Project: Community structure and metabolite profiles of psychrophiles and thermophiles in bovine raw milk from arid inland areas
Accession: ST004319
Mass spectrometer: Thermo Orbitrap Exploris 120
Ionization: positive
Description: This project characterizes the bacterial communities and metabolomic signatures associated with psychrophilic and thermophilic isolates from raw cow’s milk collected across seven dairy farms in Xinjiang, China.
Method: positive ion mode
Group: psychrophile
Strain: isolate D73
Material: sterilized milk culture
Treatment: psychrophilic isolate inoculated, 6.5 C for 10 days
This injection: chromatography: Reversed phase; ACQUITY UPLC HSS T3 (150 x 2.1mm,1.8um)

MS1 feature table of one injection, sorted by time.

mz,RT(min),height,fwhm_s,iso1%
309.2062,6.48,7.3e4,2,-
598.3980,6.48,6.8e4,5,-
720.5433,6.48,6.7e4,4,-
339.2323,6.49,3.8e5,2,24
475.3461,6.49,1.7e5,29,-
450.2050,6.49,1.5e5,2,-
334.3113,6.49,1.2e5,6,-
272.2307,6.49,1.0e5,3,-
435.1756,6.49,9.4e4,2,-
740.5220,6.49,9.4e4,12,-
726.0236,6.49,9.3e4,2,-
287.3143,6.49,9.3e4,5,-
815.3862,6.49,8.5e4,1,-
383.2048,6.49,8.1e4,2,-
351.1786,6.49,7.9e4,1,-
786.5339,6.49,7.9e4,4,-
670.6349,6.49,7.4e4,1,-
109.1013,6.49,7.3e4,8,-
433.1784,6.49,3.0e5,2,-
486.4525,6.49,2.4e5,3,51
478.2364,6.49,2.1e5,2,-
455.1604,6.49,1.5e5,3,-
411.3231,6.49,8.9e4,8,-
442.4264,6.49,2.0e5,2,-
306.1640,6.49,1.4e5,2,-
338.1393,6.49,1.4e5,2,-
393.2409,6.49,1.3e5,39,-
747.5334,6.49,1.3e5,9,78
685.4746,6.49,1.2e5,15,-
114.0663,6.49,1.1e5,35,-
340.3589,6.49,1.0e5,3,-
354.3004,6.49,9.8e4,1,-
553.5105,6.49,8.6e4,2,-
172.1699,6.49,7.9e4,3,-
140.0684,6.49,6.7e4,1,-
385.3491,6.49,6.6e4,7,-
424.3645,6.49,6.3e4,6,-
671.1774,6.49,6.0e4,2,-
311.1648,6.50,4.3e5,3,-
356.2227,6.50,1.1e5,1,-
354.3373,6.50,9.7e4,2,-
333.1469,6.50,9.6e4,2,-
367.2849,6.50,7.9e4,3,-
372.3480,6.50,2.6e5,3,-
394.3295,6.50,1.7e5,2,-
326.2118,6.50,1.4e5,1,-
399.8505,6.50,1.1e5,8,-
727.9994,6.50,8.9e4,3,-
423.3633,6.50,7.0e4,2,-
763.6027,6.50,6.7e4,3,-
746.5672,6.51,1.3e5,16,-
654.6392,6.51,8.7e4,5,-
422.4001,6.52,3.0e5,2,-
295.2272,6.52,2.6e5,8,-
277.2166,6.52,1.7e5,9,-
602.5231,6.52,1.1e5,25,-
480.3091,6.52,1.1e5,4,-
460.4188,6.52,9.9e4,2,-
741.1962,6.52,8.9e4,11,-
244.1910,6.52,6.9e4,3,-
385.3334,6.52,1.9e5,27,-
260.2013,6.52,1.3e5,2,-
954.5443,6.52,1.3e5,7,-
182.9621,6.52,1.2e5,61,-
453.3353,6.52,1.2e5,13,-
970.7727,6.52,1.1e5,11,-
734.5689,6.52,9.8e4,3,-
706.5354,6.52,6.4e4,2,-
756.5551,6.52,2.4e5,7,55
730.5388,6.52,9.9e4,13,-
193.1226,6.52,8.9e4,2,-
699.5609,6.52,8.4e4,1,-
815.6393,6.52,7.7e4,3,-
430.3780,6.52,6.8e4,2,-
251.2010,6.52,5.8e4,3,-
474.4346,6.53,2.6e5,3,-
887.4782,6.53,2.3e5,6,-
386.4000,6.53,2.2e5,3,-
851.6149,6.53,1.5e5,3,-
213.1139,6.53,1.2e5,12,-
781.7633,6.53,1.1e5,2,-
615.4900,6.53,9.9e4,5,-
762.2193,6.53,9.6e4,6,-
137.1075,6.53,6.9e4,8,-
239.2010,6.53,2.0e5,4,-
878.7023,6.53,9.7e4,5,-
312.2540,6.54,3.5e5,2,-
687.5000,6.54,1.3e5,9,-
407.8483,6.54,1.2e5,16,-
496.4215,6.54,1.0e5,16,-
229.1996,6.54,6.2e4,3,-
354.4102,6.54,2.1e5,3,-
693.2704,6.54,1.9e5,3,-
377.3213,6.54,1.3e5,14,-
913.7598,6.54,9.3e4,6,-
556.4430,6.54,8.9e4,13,-
229.1590,6.55,2.5e5,3,-
410.4360,6.55,2.0e5,2,-
446.3308,6.55,1.5e5,3,-
273.0788,6.55,1.5e5,3,-
745.5585,6.55,1.0e5,4,-
362.3061,6.55,9.9e4,2,-
691.1576,6.55,9.8e4,8,-
447.1005,6.55,2.1e5,3,-
325.2168,6.55,2.0e5,2,-
212.0532,6.55,1.9e5,2,-
209.1540,6.55,1.8e5,4,-
704.5202,6.55,1.7e5,12,-
487.0923,6.55,1.6e5,2,-
663.2594,6.55,1.6e5,2,-
545.1505,6.55,1.5e5,2,55
685.2413,6.55,1.1e5,5,-
430.0901,6.55,9.7e4,2,-
421.2020,6.56,1.7e5,3,-
812.6145,6.56,1.2e5,17,-
702.5076,6.56,9.9e4,21,-
152.9952,6.56,8.0e4,3,-
282.2797,6.56,1.2e5,10,-
340.2852,6.56,9.8e4,1,-
939.7858,6.56,9.0e4,3,-
785.5897,6.56,8.9e4,6,-
244.2637,6.56,8.6e4,4,-
686.4783,6.56,8.0e4,4,-
565.5675,6.56,7.4e4,2,-
647.4620,6.56,6.4e4,3,-
887.6590,6.57,2.7e5,3,-
906.4345,6.57,1.9e5,2,-
313.2744,6.57,1.3e5,22,-
116.0707,6.57,1.2e5,9,-
757.4203,6.57,1.2e5,4,-
338.3776,6.57,1.1e5,3,-
720.5452,6.57,1.0e5,2,-
130.5334,6.57,8.5e4,6,-
316.2851,6.57,3.1e5,3,-
396.2906,6.57,1.9e5,2,-
887.4228,6.57,1.8e5,8,-
725.5205,6.57,1.7e5,6,-
123.9645,6.57,1.7e5,16,-
884.7358,6.57,1.3e5,7,-
443.3353,6.57,1.2e5,12,-
384.7170,6.57,1.1e5,2,-
749.6226,6.57,1.1e5,7,-
808.5850,6.57,1.0e5,20,-
598.3982,6.57,9.9e4,4,-
600.4692,6.57,8.0e4,5,-
887.6847,6.58,4.1e5,3,-
306.2797,6.58,2.0e5,3,-
360.2905,6.58,1.4e5,2,-
280.1630,6.58,1.2e5,29,-
762.5982,6.58,1.2e5,27,-
102.1279,6.58,1.2e5,8,-
263.2373,6.58,1.1e5,4,-
466.4628,6.58,1.1e5,7,-
211.2060,6.58,8.9e4,3,-
487.3612,6.58,8.0e4,7,-
700.6463,6.58,9.1e4,8,-
616.4635,6.58,8.7e4,2,-
742.1964,6.58,7.8e4,3,-
136.0217,6.58,6.8e4,4,-
410.4005,6.59,2.9e5,3,-
721.5099,6.59,1.5e5,6,-
850.2235,6.59,1.3e5,3,-
520.4215,6.59,1.3e5,3,-
683.4913,6.59,1.0e5,4,-
954.5445,6.59,8.9e4,2,-
413.3420,6.59,8.5e4,18,-
727.9993,6.59,1.6e5,4,-
701.5115,6.59,9.5e4,2,-
127.0391,6.59,6.9e4,2,-
655.6074,6.59,6.2e4,3,-
850.4229,6.60,2.5e5,2,-
197.1539,6.60,2.2e5,3,-
193.1590,6.60,1.5e5,7,-
778.5628,6.60,1.1e5,3,-
281.2480,6.60,9.5e4,8,-
703.5762,6.60,6.6e4,4,-
786.5335,6.61,1.5e5,13,-
255.2323,6.61,1.4e5,6,-
843.8150,6.61,1.3e5,2,-
349.2741,6.61,1.0e5,8,-
572.4374,6.61,9.6e4,2,-
739.2887,6.61,4.7e5,3,50
262.1441,6.61,2.8e5,3,-
394.3534,6.61,9.2e4,5,-
406.6303,6.62,1.9e5,2,-
522.1192,6.62,1.7e5,10,-
360.1814,6.62,1.4e5,3,-
105.0337,6.62,1.3e5,3,-
848.0128,6.62,1.3e5,4,-
447.3836,6.62,1.0e5,5,-
600.4701,6.62,9.8e4,2,-
180.9901,6.62,9.4e4,9,-
494.8421,6.62,7.9e4,3,-
258.2431,6.62,4.5e5,8,-
716.2977,6.62,1.8e5,3,-
370.3322,6.62,1.7e5,5,-
544.5459,6.62,1.3e5,4,-
762.2190,6.62,1.3e5,8,-
399.2515,6.63,3.7e5,3,28
851.0178,6.63,2.6e5,3,-
528.4115,6.63,1.8e5,4,-
440.3590,6.63,1.5e5,3,-
469.3144,6.63,1.1e5,13,-
543.1007,6.63,1.1e5,2,-
740.5231,6.63,1.1e5,4,-
110.5185,6.63,9.7e4,3,-
658.5112,6.63,9.3e4,5,-
639.2165,6.63,9.3e4,4,-
680.4426,6.63,8.9e4,9,-
712.2352,6.63,2.7e5,19,62
392.3144,6.63,1.7e5,4,-
163.1120,6.63,1.4e5,3,-
200.2013,6.63,1.4e5,3,-
594.6833,6.63,1.4e5,10,-
351.1782,6.63,1.3e5,2,-
680.5197,6.63,9.6e4,3,-
598.3980,6.64,7.1e4,3,-
703.5091,6.64,2.1e5,9,-
705.9849,6.64,1.8e5,3,-
698.5576,6.64,1.5e5,17,-
324.2518,6.64,1.1e5,3,-
445.3144,6.64,1.0e5,3,-
848.5775,6.64,1.0e5,4,-
348.2903,6.65,3.9e5,2,-
347.3147,6.65,3.7e5,7,-
313.2358,6.65,2.4e5,3,-
850.6240,6.65,2.0e5,4,-
357.2621,6.65,1.6e5,3,-
638.2164,6.65,1.3e5,16,-
452.4834,6.65,1.2e5,2,-
320.2566,6.65,1.2e5,1,-
801.6213,6.65,1.1e5,18,-
559.5181,6.65,1.0e5,23,-
539.1436,6.65,1.0e5,5,-
628.5009,6.65,9.6e4,6,-
401.2886,6.65,2.1e5,4,-
852.6060,6.65,1.5e5,4,-
342.3738,6.65,1.3e5,12,-
901.5481,6.65,1.3e5,3,-
385.7247,6.65,1.2e5,4,-
407.8485,6.65,1.2e5,2,-
394.3299,6.65,3.6e5,3,30
862.0334,6.65,1.5e5,4,-
484.3854,6.65,1.4e5,5,-
401.2194,6.65,1.4e5,5,-
851.6159,6.66,1.6e5,5,-
299.3509,6.66,9.7e4,2,-
992.4726,6.66,2.4e5,2,55
372.3114,6.66,1.5e5,3,-
947.4155,6.66,1.3e5,2,-
383.2432,6.66,1.2e5,3,-
409.3472,6.66,1.1e5,5,-
847.2178,6.67,1.8e5,2,-
466.4630,6.67,1.4e5,7,-
447.3838,6.67,1.1e5,1,-
473.3639,6.67,1.0e5,2,-
745.5570,6.67,1.0e5,3,-
788.6703,6.67,1.8e5,18,-
711.5229,6.67,1.6e5,18,-
199.1809,6.67,1.2e5,8,-
239.1493,6.67,1.2e5,20,-
455.3530,6.67,8.1e4,2,-
791.6354,6.67,8.0e4,2,-
129.0660,6.67,7.9e4,3,-
572.3804,6.68,3.3e5,4,42
391.7478,6.68,2.7e5,9,-
413.3787,6.68,2.6e5,67,-
781.7632,6.68,1.8e5,2,-
704.0093,6.68,1.8e5,9,-
615.4602,6.68,1.5e5,10,-
538.1439,6.68,1.5e5,7,-
523.1171,6.68,1.5e5,7,-
101.1741,6.68,1.1e5,6,-
103.9558,6.68,1.1e5,21,-
888.7523,6.68,9.8e4,2,-
521.1182,6.68,3.7e5,10,-
938.7822,6.68,2.1e5,6,71
347.1283,6.68,1.6e5,2,-
913.7601,6.68,1.4e5,4,-
915.5654,6.68,1.3e5,7,-
429.3197,6.68,1.2e5,2,-
255.2324,6.69,1.9e5,3,-
685.4729,6.69,1.7e5,3,-
257.2674,6.69,1.1e5,5,-
521.1399,6.69,1.6e5,11,-
111.9685,6.69,1.3e5,3,-
688.4533,6.69,1.2e5,2,-
529.3167,6.69,1.1e5,2,-
610.2180,6.69,9.0e4,3,-
687.5000,6.69,8.1e4,3,-
890.6932,6.70,1.6e5,12,-
714.2334,6.70,1.5e5,13,-
814.6356,6.70,1.4e5,16,-
575.4129,6.70,1.2e5,2,-
740.5233,6.70,1.1e5,1,-
500.3303,6.70,1.0e5,2,-
398.3411,6.70,3.1e5,15,-
412.7625,6.70,1.1e5,3,-
887.4226,6.71,2.8e5,4,58
480.2728,6.71,2.3e5,7,-
363.1965,6.71,2.1e5,4,-
353.9864,6.71,1.5e5,1,-
848.5787,6.71,1.4e5,2,-
377.2125,6.71,1.2e5,3,-
371.1020,6.71,4.1e5,4,-
551.2989,6.71,3.7e5,3,-
297.0829,6.71,3.6e5,3,-
760.5844,6.71,3.6e5,44,-
389.1124,6.71,3.1e5,3,-
851.0237,6.71,3.1e5,3,-
763.5185,6.71,3.0e5,1,57
850.8240,6.71,2.9e5,2,-
850.4230,6.71,2.2e5,3,-
852.0116,6.71,2.1e5,6,-
926.7096,6.71,1.9e5,14,-
847.0170,6.71,1.9e5,3,-
615.4917,6.71,1.8e5,4,-
681.9976,6.71,1.7e5,3,-
398.4366,6.71,1.7e5,3,-
123.0919,6.71,1.3e5,17,-
347.2519,6.71,1.2e5,2,-
387.7764,6.71,1.2e5,2,-
382.4417,6.71,1.2e5,3,-
185.0811,6.72,4.6e5,2,-
129.0185,6.72,2.8e5,2,-
783.5733,6.72,2.7e5,2,-
172.9566,6.72,2.1e5,21,-
717.4453,6.72,1.9e5,5,-
145.9858,6.72,1.4e5,1,-
811.6050,6.72,1.4e5,20,-
263.2372,6.72,1.4e5,2,-
901.5477,6.72,1.2e5,3,-
954.5442,6.72,1.1e5,2,-
399.1793,6.72,9.8e4,1,-
542.1230,6.72,9.3e4,2,-
279.2323,6.72,3.8e5,5,-
960.7153,6.72,2.4e5,4,-
320.2568,6.72,2.3e5,7,-
704.5208,6.72,2.1e5,15,-
393.2411,6.72,1.7e5,5,-
909.6107,6.72,1.6e5,7,-
732.5518,6.72,1.6e5,9,-
762.5980,6.72,1.5e5,6,-
889.6712,6.72,1.5e5,3,-
628.5005,6.72,1.0e5,4,-
223.0642,6.73,2.3e5,6,-
392.2492,6.73,1.7e5,4,-
847.2185,6.73,1.6e5,6,-
262.1806,6.73,1.4e5,14,-
752.5574,6.73,1.3e5,3,-
195.1749,6.73,1.3e5,2,-
419.1863,6.73,1.2e5,2,-
473.3637,6.73,2.3e5,3,-
104.1071,6.73,2.2e5,10,-
434.3072,6.73,1.8e5,2,-
368.2651,6.73,1.8e5,7,-
852.6081,6.73,1.6e5,2,-
538.1427,6.73,1.2e5,2,-
308.2958,6.73,1.1e5,2,-
699.4954,6.74,4.7e5,54,-
552.5077,6.74,4.0e5,47,-
850.6258,6.74,2.5e5,4,-
816.6501,6.74,2.3e5,20,-
683.9728,6.74,1.8e5,7,-
512.4165,6.74,1.8e5,7,-
177.1641,6.74,1.8e5,2,-
188.0008,6.74,1.7e5,2,-
334.3112,6.74,1.5e5,3,-
469.3143,6.74,1.5e5,7,-
496.4217,6.74,1.3e5,7,-
207.0178,6.74,1.2e5,3,-
887.4215,6.74,4.0e5,2,-
751.5546,6.74,3.5e5,7,-
526.4321,6.74,2.3e5,9,-
620.7077,6.74,1.9e5,7,-
700.6464,6.74,1.8e5,10,-
615.1401,6.74,1.3e5,2,-
409.3478,6.74,9.3e4,1,-
374.2487,6.75,4.6e5,5,35
398.8430,6.75,2.1e5,10,-
424.2785,6.75,1.8e5,6,-
405.6226,6.75,1.8e5,2,-
972.7855,6.75,1.5e5,2,-
269.1178,6.75,1.5e5,3,-
913.7590,6.75,1.4e5,2,-
847.8094,6.75,1.2e5,3,-
737.2735,6.75,3.3e5,2,46
297.2429,6.75,3.0e5,6,-
717.5253,6.75,2.7e5,16,-
711.5605,6.75,2.1e5,11,-
369.3523,6.75,2.0e5,10,-
206.1669,6.75,1.9e5,2,-
741.1961,6.75,1.6e5,9,-
203.1798,6.75,1.3e5,2,-
359.0697,6.76,4.1e5,4,-
489.3146,6.76,1.6e5,8,-
687.4970,6.76,1.4e5,2,-
365.2115,6.76,1.3e5,5,-
445.1956,6.76,4.5e5,2,59
302.2697,6.76,3.9e5,3,-
